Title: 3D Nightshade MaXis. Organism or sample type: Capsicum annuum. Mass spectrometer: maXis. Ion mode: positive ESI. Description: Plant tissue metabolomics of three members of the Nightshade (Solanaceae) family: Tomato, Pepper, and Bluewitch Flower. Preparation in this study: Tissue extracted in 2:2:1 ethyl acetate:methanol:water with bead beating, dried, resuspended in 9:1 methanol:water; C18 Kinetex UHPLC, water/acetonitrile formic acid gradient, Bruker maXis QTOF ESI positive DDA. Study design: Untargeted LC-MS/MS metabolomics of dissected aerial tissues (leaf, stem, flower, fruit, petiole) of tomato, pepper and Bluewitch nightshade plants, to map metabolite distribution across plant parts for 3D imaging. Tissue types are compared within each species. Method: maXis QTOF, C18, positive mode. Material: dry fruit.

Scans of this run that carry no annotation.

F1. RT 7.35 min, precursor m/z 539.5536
# m/z	Height
270.284	100.0
271.284	97.7
270.820	17.0
272.286	8.6
270.782	3.8

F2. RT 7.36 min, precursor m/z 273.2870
# m/z	Height
271.284	100.0
270.279	12.8

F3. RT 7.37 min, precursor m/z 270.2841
# m/z	Height
270.283	100.0
228.268	4.3
226.252	1.5
102.092	1.5
186.184	0.8
116.106	0.8
229.271	0.8
158.153	0.7
144.138	0.6
228.232	0.6
214.216	0.5

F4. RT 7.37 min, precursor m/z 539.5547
# m/z	Height
270.284	100.0
271.284	97.2
270.820	16.1
272.285	9.6
270.782	3.5

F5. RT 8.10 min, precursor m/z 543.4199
# m/z	Height
543.421	100.0
370.256	10.3
258.133	8.1
482.389	7.1
216.090	5.7
185.082	5.1
240.116	4.4

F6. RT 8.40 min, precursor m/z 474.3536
# m/z	Height
474.354	100.0
362.232	18.6
472.337	4.7
363.232	4.3
471.327	4.0

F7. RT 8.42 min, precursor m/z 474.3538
# m/z	Height
474.354	100.0
362.228	12.4
363.234	7.5
417.248	5.7
361.192	4.0

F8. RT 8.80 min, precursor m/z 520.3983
# m/z	Height
250.143	100.0
520.396	58.9
296.149	19.7
278.138	17.5
251.146	16.3
408.273	15.3
232.132	13.7
191.104	11.7
149.096	10.1
209.118	8.1
237.110	7.9
208.131	7.7
163.112	6.9
190.125	5.6
279.141	5.0
362.267	4.8
181.125	4.7
173.100	4.6

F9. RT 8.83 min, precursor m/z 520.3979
# m/z	Height
250.143	100.0
520.397	45.4
278.139	24.9
251.146	19.3
296.147	19.0
191.106	17.8
408.271	15.5
232.132	14.5
149.095	11.6
190.121	7.7
409.277	6.2
279.141	5.2
297.152	4.8
209.116	3.9
208.131	3.7
233.137	3.7
181.123	3.7
192.109	3.5
260.130	3.4
163.111	3.2

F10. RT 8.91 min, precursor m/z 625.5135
# m/z	Height
622.029	100.0
623.030	60.2
540.005	21.2
558.013	8.5
476.993	6.0
351.957	6.0
477.990	5.3
475.993	5.1
415.971	4.5
264.126	4.4
393.966	4.3
331.952	3.9
541.010	3.8
542.004	3.5
413.974	3.5
290.923	3.3
186.965	3.1
478.984	3.1

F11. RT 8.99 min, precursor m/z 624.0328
# m/z	Height
622.029	100.0
540.006	12.6
477.989	5.0
558.017	4.1
455.986	3.8
393.969	3.1

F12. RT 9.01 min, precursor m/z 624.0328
# m/z	Height
622.029	100.0
540.005	17.4
558.015	6.1
477.990	5.3
393.969	4.7
624.033	4.5
475.990	4.5
413.972	3.6
455.984	3.5
